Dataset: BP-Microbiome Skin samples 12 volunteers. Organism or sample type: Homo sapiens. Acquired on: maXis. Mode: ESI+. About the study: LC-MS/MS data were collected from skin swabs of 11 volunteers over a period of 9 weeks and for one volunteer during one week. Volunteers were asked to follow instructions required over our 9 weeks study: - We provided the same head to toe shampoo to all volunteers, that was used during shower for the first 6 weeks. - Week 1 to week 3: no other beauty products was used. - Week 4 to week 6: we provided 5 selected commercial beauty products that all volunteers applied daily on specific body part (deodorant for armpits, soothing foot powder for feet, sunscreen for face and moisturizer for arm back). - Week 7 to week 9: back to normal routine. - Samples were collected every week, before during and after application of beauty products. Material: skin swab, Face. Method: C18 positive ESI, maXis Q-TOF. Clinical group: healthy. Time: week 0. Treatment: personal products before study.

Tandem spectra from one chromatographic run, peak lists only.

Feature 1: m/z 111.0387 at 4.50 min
79.017 (49), 87.000 (45), 88.006 (55), 88.025 (100), 90.945 (44), 96.011 (49), 97.026 (92), 98.012 (54), 99.013 (54), 109.040 (48)

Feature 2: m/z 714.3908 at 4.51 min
133.082 (34), 253.168 (32), 305.072 (32), 307.100 (33), 334.158 (30), 350.722 (44), 433.078 (31), 572.060 (31), 652.745 (32), 714.395 (100)

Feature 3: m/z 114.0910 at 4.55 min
91.002 (16), 114.091 (100)

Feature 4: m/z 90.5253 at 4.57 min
88.021 (100), 90.524 (52)

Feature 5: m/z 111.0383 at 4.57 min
82.017 (13), 87.002 (100), 87.080 (13), 88.023 (67), 97.027 (36), 99.017 (31), 100.084 (8), 102.034 (34), 108.997 (9), 111.038 (30)

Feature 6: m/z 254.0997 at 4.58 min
109.100 (23), 163.147 (27), 172.097 (100), 173.092 (24), 194.005 (24), 219.202 (30), 234.110 (22), 235.930 (21), 237.134 (25), 254.100 (38)

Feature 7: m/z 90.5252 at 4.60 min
79.019 (100), 88.023 (50)

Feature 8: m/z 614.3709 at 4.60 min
133.084 (46), 177.110 (35), 245.143 (29), 255.229 (100), 256.233 (65), 257.820 (32), 273.242 (39), 294.874 (32), 417.305 (36), 455.766 (33)

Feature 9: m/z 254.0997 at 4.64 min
89.945 (61), 109.061 (59), 109.100 (59), 114.054 (55), 133.091 (52), 134.010 (70), 172.096 (100), 172.975 (61), 174.098 (58), 213.007 (61)

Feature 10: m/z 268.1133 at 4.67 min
95.086 (34), 178.060 (35), 181.121 (28), 186.113 (100), 215.089 (34), 237.128 (36), 245.048 (56), 251.204 (36), 252.037 (34), 268.115 (79)

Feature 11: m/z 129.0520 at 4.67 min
92.939 (75), 97.991 (100), 107.013 (97), 129.054 (98)

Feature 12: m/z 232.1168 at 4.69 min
90.977 (28), 134.035 (50), 149.954 (29), 172.095 (89), 174.056 (20), 175.047 (38), 197.113 (34), 215.153 (30), 217.111 (29), 232.119 (100)

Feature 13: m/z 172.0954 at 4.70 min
87.047 (100), 97.050 (25), 99.044 (92), 130.962 (81), 148.978 (97)

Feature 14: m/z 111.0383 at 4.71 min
88.022 (100), 97.035 (99), 104.995 (40)

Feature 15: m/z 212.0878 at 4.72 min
82.026 (77), 89.063 (100), 107.083 (91), 129.055 (86), 130.090 (87), 131.976 (63), 152.090 (74), 159.024 (77), 195.125 (90), 200.131 (94)

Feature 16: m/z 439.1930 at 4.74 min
124.077 (69), 174.161 (50), 181.049 (48), 233.168 (45), 368.239 (51), 377.220 (42), 422.208 (51), 422.290 (60), 436.946 (48), 439.194 (100)

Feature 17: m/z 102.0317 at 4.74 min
79.019 (100), 90.998 (61), 97.027 (61)

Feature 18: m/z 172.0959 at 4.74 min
75.958 (10), 89.938 (47), 130.969 (64), 132.942 (63), 148.973 (69), 153.956 (50), 155.100 (21), 160.101 (56), 172.097 (100)

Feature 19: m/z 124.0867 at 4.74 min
79.022 (37), 81.069 (29), 100.034 (29), 109.038 (29), 111.044 (31), 124.088 (100)

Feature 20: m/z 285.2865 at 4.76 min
109.102 (9), 116.000 (8), 183.173 (9), 239.153 (11), 240.231 (96), 240.285 (12), 241.239 (24), 266.244 (9), 269.106 (8), 285.289 (100)

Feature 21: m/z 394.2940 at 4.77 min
87.041 (40), 104.066 (31), 170.931 (28), 189.133 (31), 198.223 (31), 215.179 (40), 232.925 (34), 313.234 (28), 359.178 (31), 394.292 (100)

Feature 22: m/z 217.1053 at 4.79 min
92.905 (19), 123.079 (29), 125.089 (21), 135.082 (15), 151.930 (20), 156.087 (21), 176.079 (25), 187.118 (27), 199.094 (13), 217.106 (100)

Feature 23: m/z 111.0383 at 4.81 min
79.018 (86), 88.023 (86), 97.030 (95), 99.012 (86), 101.023 (31), 106.031 (100)

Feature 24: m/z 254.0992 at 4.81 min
95.084 (50), 133.088 (50), 161.132 (47), 172.096 (100), 173.091 (58), 179.107 (42), 195.079 (45), 213.924 (44), 217.111 (54), 226.951 (43)

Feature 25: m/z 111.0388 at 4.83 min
88.023 (96), 89.996 (48), 96.004 (44), 96.921 (40), 97.029 (100), 98.878 (20), 99.010 (60), 100.042 (15), 106.012 (84), 111.036 (57)

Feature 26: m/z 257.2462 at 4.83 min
103.073 (24), 122.099 (29), 149.111 (40), 161.140 (44), 163.040 (34), 176.045 (59), 181.904 (35), 210.075 (58), 231.018 (36), 257.250 (100)

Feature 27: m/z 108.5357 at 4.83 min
77.997 (100), 86.006 (84), 91.031 (87), 96.007 (80)

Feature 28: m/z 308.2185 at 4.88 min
95.084 (53), 130.083 (22), 151.979 (51), 232.083 (38), 235.194 (31), 245.064 (31), 267.153 (40), 275.952 (39), 293.085 (17), 308.216 (100)

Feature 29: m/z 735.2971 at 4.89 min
167.068 (34), 210.118 (34), 236.162 (34), 356.159 (41), 394.818 (35), 410.796 (35), 487.778 (48), 662.461 (35), 733.417 (48), 735.287 (100)

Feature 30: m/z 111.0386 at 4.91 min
87.005 (100), 88.022 (78), 91.027 (22), 92.939 (24), 96.009 (31), 97.027 (36), 99.012 (41), 100.026 (19), 111.040 (16)

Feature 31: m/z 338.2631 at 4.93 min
95.084 (17), 121.062 (22), 160.983 (14), 172.082 (13), 173.103 (19), 236.107 (19), 297.032 (17), 323.223 (14), 336.254 (18), 338.265 (100)

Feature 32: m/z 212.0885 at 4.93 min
91.055 (23), 100.999 (33), 107.083 (30), 113.060 (22), 130.081 (45), 135.973 (26), 173.074 (30), 190.104 (28), 195.170 (37), 212.086 (100)

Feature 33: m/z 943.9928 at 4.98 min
140.062 (29), 223.107 (30), 311.256 (32), 342.028 (26), 383.155 (30), 471.155 (25), 641.277 (26), 673.962 (25), 800.265 (29), 943.989 (100)

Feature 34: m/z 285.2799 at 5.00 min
96.093 (38), 103.079 (47), 209.191 (45), 210.150 (44), 223.211 (52), 228.036 (40), 233.120 (44), 273.126 (39), 283.151 (40), 285.280 (100)

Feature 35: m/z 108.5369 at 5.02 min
80.626 (12), 89.091 (19), 89.497 (18), 97.515 (75), 98.015 (100), 98.507 (86)

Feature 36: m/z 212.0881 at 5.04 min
129.836 (25), 130.086 (60), 131.094 (100), 148.110 (46), 151.982 (81), 152.971 (46), 167.925 (66), 189.004 (33), 195.117 (29), 195.140 (79)

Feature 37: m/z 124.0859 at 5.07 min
75.901 (37), 90.021 (44), 100.030 (100), 124.085 (95)

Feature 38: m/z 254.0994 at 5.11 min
101.067 (33), 131.080 (64), 133.068 (42), 172.095 (94), 172.124 (53), 192.094 (47), 196.168 (45), 219.131 (35), 242.135 (51), 254.098 (100)

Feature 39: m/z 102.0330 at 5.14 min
79.021 (45), 84.956 (64), 88.025 (100), 97.031 (41), 100.032 (49)

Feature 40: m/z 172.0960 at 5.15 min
113.939 (89), 130.965 (74), 131.960 (83), 148.974 (100), 149.007 (73), 151.103 (62), 156.040 (75), 160.031 (81), 164.978 (67), 170.051 (64)

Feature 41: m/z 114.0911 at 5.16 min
103.503 (4), 114.090 (100)

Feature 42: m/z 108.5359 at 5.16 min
83.997 (82), 98.012 (98), 99.011 (100), 101.121 (52)

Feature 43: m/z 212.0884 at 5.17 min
90.907 (40), 97.993 (59), 130.085 (100), 131.087 (45), 133.968 (46), 151.106 (39), 157.067 (48), 170.952 (48), 192.963 (48), 212.091 (42)

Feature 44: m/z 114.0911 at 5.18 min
84.960 (11), 86.203 (2), 91.355 (3), 93.407 (7), 100.337 (3), 102.505 (15), 103.530 (15), 110.513 (11), 112.370 (6), 114.089 (100)

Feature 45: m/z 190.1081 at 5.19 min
87.043 (95), 130.085 (87), 130.998 (72), 131.087 (100), 148.096 (83), 149.942 (70), 154.962 (60), 166.983 (68), 183.077 (85), 186.971 (73)

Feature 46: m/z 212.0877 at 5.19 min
121.099 (23), 130.086 (37), 151.975 (39), 152.971 (26), 170.088 (33), 175.041 (36), 180.093 (25), 183.074 (47), 195.124 (37), 212.090 (100)

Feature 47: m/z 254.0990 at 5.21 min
134.969 (39), 160.051 (34), 163.106 (30), 172.095 (37), 184.905 (35), 184.924 (37), 211.015 (32), 214.067 (30), 215.012 (31), 254.101 (100)

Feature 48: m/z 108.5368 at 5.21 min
87.006 (100), 90.947 (33), 96.015 (43), 97.060 (10), 98.008 (43)

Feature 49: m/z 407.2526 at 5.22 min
167.078 (35), 212.082 (37), 259.153 (31), 266.108 (37), 349.227 (34), 389.239 (45), 397.188 (35), 399.740 (35), 405.672 (38), 407.251 (100)

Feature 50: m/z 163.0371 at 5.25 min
84.960 (30), 91.053 (31), 119.032 (25), 121.956 (21), 122.060 (11), 125.978 (18), 144.010 (27), 146.097 (15), 163.038 (100)

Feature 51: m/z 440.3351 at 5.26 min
99.114 (27), 195.126 (29), 212.087 (30), 223.202 (27), 275.130 (31), 329.198 (28), 380.110 (26), 387.447 (27), 421.266 (34), 440.337 (100)

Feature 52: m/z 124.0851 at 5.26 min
111.042 (35), 124.086 (100)

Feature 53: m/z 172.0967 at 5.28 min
87.045 (73), 90.943 (92), 90.991 (15), 109.098 (76), 114.092 (68), 129.951 (81), 130.971 (32), 135.924 (52), 148.975 (58), 159.064 (100)

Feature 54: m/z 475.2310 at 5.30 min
157.087 (57), 199.131 (61), 227.129 (54), 249.108 (100), 250.111 (55), 275.127 (56), 393.133 (58), 443.164 (57), 443.266 (58), 456.882 (51)

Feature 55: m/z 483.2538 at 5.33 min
139.078 (19), 153.094 (18), 239.128 (20), 254.097 (19), 339.965 (22), 363.214 (18), 381.208 (19), 417.712 (19), 442.847 (19), 483.252 (100)

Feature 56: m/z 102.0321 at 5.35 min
79.018 (39), 80.035 (34), 88.006 (35), 88.023 (100), 97.033 (83)

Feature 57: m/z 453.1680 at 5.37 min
199.078 (20), 263.159 (19), 268.270 (22), 316.900 (26), 343.021 (26), 350.019 (33), 410.177 (23), 437.949 (28), 451.101 (20), 453.170 (100)

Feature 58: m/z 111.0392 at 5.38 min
74.933 (56), 87.001 (76), 97.031 (100), 99.013 (60), 100.032 (76)

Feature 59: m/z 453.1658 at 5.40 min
140.067 (31), 147.115 (49), 171.064 (32), 189.163 (40), 226.891 (33), 260.874 (46), 299.869 (32), 339.378 (41), 381.333 (39), 453.164 (100)

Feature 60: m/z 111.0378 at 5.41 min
82.019 (92), 88.021 (100), 97.026 (69), 97.873 (24), 99.086 (65), 99.129 (38), 100.010 (81), 100.036 (82), 101.001 (26), 106.028 (56)

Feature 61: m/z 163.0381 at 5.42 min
84.956 (23), 105.942 (20), 107.046 (27), 121.099 (21), 135.971 (15), 161.107 (3), 163.037 (100)

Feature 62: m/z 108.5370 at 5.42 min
87.004 (100), 89.508 (70), 97.525 (68), 98.512 (51)

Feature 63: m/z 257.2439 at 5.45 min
103.076 (73), 126.139 (30), 159.132 (32), 188.166 (33), 215.077 (33), 237.110 (30), 237.885 (31), 239.148 (29), 240.156 (24), 257.244 (100)

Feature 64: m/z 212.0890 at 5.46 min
83.094 (66), 89.061 (63), 116.005 (67), 130.086 (55), 141.104 (54), 177.112 (53), 183.152 (56), 190.072 (100), 192.999 (56), 195.181 (53)

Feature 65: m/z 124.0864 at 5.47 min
90.021 (19), 91.029 (31), 97.028 (30), 100.031 (37), 124.085 (100)

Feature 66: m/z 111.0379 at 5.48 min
77.997 (40), 87.001 (32), 88.021 (48), 88.868 (27), 97.028 (100), 99.013 (39), 102.036 (45), 103.079 (17), 109.017 (43)

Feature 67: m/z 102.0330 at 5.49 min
79.016 (80), 83.929 (39), 84.962 (25), 88.023 (58), 88.081 (21), 97.028 (100)

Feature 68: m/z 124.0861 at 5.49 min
96.078 (33), 124.088 (100)

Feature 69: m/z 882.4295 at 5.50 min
173.080 (72), 217.101 (70), 327.145 (96), 476.047 (72), 561.096 (91), 645.124 (100), 668.405 (72), 707.449 (78), 743.845 (74), 808.446 (74)

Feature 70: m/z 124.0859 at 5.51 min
90.017 (32), 124.087 (100)

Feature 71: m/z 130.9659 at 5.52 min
109.017 (81), 110.958 (40), 113.960 (100)

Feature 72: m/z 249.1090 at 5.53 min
137.134 (54), 151.147 (61), 189.968 (44), 191.180 (50), 193.004 (35), 215.176 (24), 221.042 (28), 230.215 (7), 232.201 (24), 249.107 (100)

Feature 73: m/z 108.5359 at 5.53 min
87.004 (56), 98.510 (100), 100.078 (18)

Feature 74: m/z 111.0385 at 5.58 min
87.006 (83), 91.025 (91), 97.028 (100), 101.031 (100)

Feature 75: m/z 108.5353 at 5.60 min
88.021 (54), 90.068 (65), 97.025 (50), 98.011 (100), 99.013 (47)

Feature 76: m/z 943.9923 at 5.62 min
287.843 (39), 319.183 (40), 343.127 (38), 367.256 (64), 517.841 (38), 565.318 (38), 815.032 (40), 821.629 (36), 942.180 (58), 943.999 (100)

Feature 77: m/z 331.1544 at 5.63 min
148.983 (100), 149.055 (86), 149.989 (51), 150.062 (51), 150.984 (58), 160.013 (54), 167.001 (59), 194.052 (44), 272.971 (86), 295.226 (54)

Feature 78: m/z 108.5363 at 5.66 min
86.007 (27), 89.503 (21), 96.843 (26), 98.017 (58), 98.512 (100)

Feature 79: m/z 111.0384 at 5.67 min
87.002 (38), 88.025 (47), 91.031 (59), 96.017 (43), 97.027 (100), 99.013 (51), 100.032 (38), 109.034 (37), 111.036 (38)

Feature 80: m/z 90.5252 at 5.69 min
74.974 (39), 79.017 (56), 81.010 (61), 88.021 (100)

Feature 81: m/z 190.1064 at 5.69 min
88.049 (36), 103.073 (26), 116.069 (20), 130.083 (100), 132.951 (30), 135.121 (30), 154.962 (22), 172.098 (22), 173.983 (23), 190.102 (55)

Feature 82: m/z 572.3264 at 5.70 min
120.954 (36), 153.099 (19), 195.098 (18), 252.245 (18), 262.875 (18), 289.143 (100), 311.137 (21), 330.169 (22), 415.188 (18), 533.341 (20)

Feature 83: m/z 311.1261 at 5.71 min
98.101 (13), 142.941 (30), 157.082 (13), 165.090 (21), 187.942 (13), 268.187 (16), 290.108 (15), 290.148 (13), 294.216 (13), 311.124 (100)

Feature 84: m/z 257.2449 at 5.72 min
86.100 (69), 89.057 (68), 97.066 (62), 103.077 (76), 109.005 (71), 173.103 (75), 197.155 (100), 229.221 (65), 240.153 (60), 240.270 (74)

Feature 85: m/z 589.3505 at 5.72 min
120.955 (16), 204.241 (22), 246.146 (16), 249.157 (16), 289.145 (100), 290.146 (21), 307.156 (20), 359.135 (20), 466.553 (17), 485.261 (15)

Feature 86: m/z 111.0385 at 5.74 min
78.002 (58), 88.023 (77), 96.012 (100), 97.005 (67), 97.027 (78), 109.024 (94)

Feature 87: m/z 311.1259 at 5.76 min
93.068 (32), 142.942 (36), 151.115 (58), 199.126 (36), 240.095 (30), 267.710 (37), 287.150 (35), 289.066 (42), 295.219 (31), 311.125 (100)

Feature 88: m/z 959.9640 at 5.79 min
271.159 (32), 275.147 (35), 311.127 (33), 339.155 (27), 359.051 (29), 365.099 (33), 545.131 (26), 546.999 (27), 807.204 (27), 959.974 (100)

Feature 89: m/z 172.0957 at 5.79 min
97.027 (70), 97.099 (31), 113.022 (51), 113.105 (53), 130.964 (56), 135.917 (65), 148.975 (54), 172.093 (100)

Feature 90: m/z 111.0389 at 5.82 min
88.020 (58), 91.029 (56), 92.943 (21), 97.027 (91), 99.011 (100), 100.012 (55), 106.020 (39), 108.013 (16), 109.036 (58)

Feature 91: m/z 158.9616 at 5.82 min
100.951 (100), 107.071 (80), 113.961 (34), 124.965 (64), 141.956 (59), 146.961 (71)

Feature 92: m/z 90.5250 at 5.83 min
79.017 (100), 88.021 (31)

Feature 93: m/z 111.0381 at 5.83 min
87.005 (100), 97.031 (81), 99.015 (62)

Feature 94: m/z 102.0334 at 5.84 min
79.022 (27), 84.956 (16), 88.022 (100), 98.028 (25)

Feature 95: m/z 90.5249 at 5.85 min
79.021 (60), 88.023 (100), 88.638 (17)

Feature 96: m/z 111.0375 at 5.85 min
87.004 (28), 97.026 (95), 100.012 (84), 100.909 (70), 106.014 (100)

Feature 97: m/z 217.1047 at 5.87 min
80.948 (37), 111.040 (56), 136.117 (55), 156.112 (43), 158.086 (34), 163.145 (48), 172.098 (56), 192.972 (21), 198.089 (52), 217.109 (100)

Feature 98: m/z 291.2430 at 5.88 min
95.085 (52), 98.103 (54), 109.103 (44), 111.118 (43), 134.051 (50), 147.115 (44), 190.096 (50), 232.838 (48), 257.209 (43), 291.245 (100)

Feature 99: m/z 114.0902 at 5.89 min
97.068 (18), 114.089 (100)

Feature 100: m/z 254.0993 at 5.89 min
111.116 (28), 125.134 (25), 165.131 (25), 172.098 (100), 195.101 (29), 219.211 (29), 235.097 (32), 237.215 (37), 239.150 (24), 254.099 (68)

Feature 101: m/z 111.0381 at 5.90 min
77.938 (42), 87.004 (52), 88.019 (100), 90.004 (46), 91.023 (39), 91.947 (37), 97.027 (39), 99.017 (48), 100.031 (44), 109.034 (39)

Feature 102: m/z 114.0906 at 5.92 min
93.014 (44), 114.091 (100)

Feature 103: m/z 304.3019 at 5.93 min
91.054 (66), 111.118 (73), 217.126 (74), 240.175 (43), 241.054 (54), 253.159 (43), 259.076 (99), 267.027 (61), 268.221 (100), 280.149 (63)

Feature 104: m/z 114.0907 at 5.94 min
103.011 (19), 114.090 (100)

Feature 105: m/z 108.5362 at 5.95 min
89.962 (51), 96.009 (100), 98.014 (87), 99.913 (56)

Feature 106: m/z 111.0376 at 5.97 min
80.022 (52), 88.018 (34), 91.021 (61), 97.029 (100)

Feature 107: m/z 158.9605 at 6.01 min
90.974 (97), 99.043 (84), 139.978 (86), 141.960 (100), 142.076 (79)

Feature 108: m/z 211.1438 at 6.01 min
80.948 (87), 97.100 (75), 130.085 (100), 133.973 (49), 149.055 (91), 178.114 (63), 192.999 (90), 193.115 (75), 195.120 (90), 211.147 (61)

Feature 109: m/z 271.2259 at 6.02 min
111.114 (58), 119.089 (48), 123.114 (42), 137.132 (44), 157.060 (69), 157.120 (63), 175.144 (100), 182.028 (46), 203.115 (47), 253.257 (64)

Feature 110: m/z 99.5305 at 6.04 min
76.984 (3), 79.015 (27), 79.060 (17), 82.023 (31), 88.005 (36), 88.023 (100), 97.030 (63)

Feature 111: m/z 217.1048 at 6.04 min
81.030 (33), 91.055 (28), 126.955 (32), 134.010 (36), 155.073 (32), 156.961 (27), 158.081 (31), 173.083 (27), 177.984 (35), 217.106 (100)

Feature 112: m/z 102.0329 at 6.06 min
79.018 (100), 84.960 (84), 87.964 (58), 88.024 (86), 88.077 (40), 95.059 (23), 97.029 (77)

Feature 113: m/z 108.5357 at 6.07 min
82.403 (3), 98.511 (100), 100.512 (28), 102.595 (13)

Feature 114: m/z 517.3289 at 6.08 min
125.094 (24), 139.081 (29), 207.126 (27), 243.948 (27), 307.243 (26), 359.145 (29), 454.248 (24), 457.219 (27), 507.181 (24), 517.333 (100)

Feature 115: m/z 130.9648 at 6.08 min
112.970 (66), 113.965 (59), 114.056 (91), 120.021 (100)

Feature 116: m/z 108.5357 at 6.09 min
87.000 (92), 96.008 (95), 98.016 (98), 99.015 (100)

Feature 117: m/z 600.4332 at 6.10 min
133.085 (48), 177.104 (94), 180.098 (44), 227.202 (100), 227.236 (44), 303.156 (47), 371.191 (44), 387.232 (52), 406.169 (48), 583.387 (66)

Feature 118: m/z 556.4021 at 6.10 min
163.099 (43), 181.079 (39), 227.197 (100), 228.204 (89), 235.100 (43), 347.954 (41), 356.948 (41), 396.464 (44), 514.076 (50), 539.373 (82)
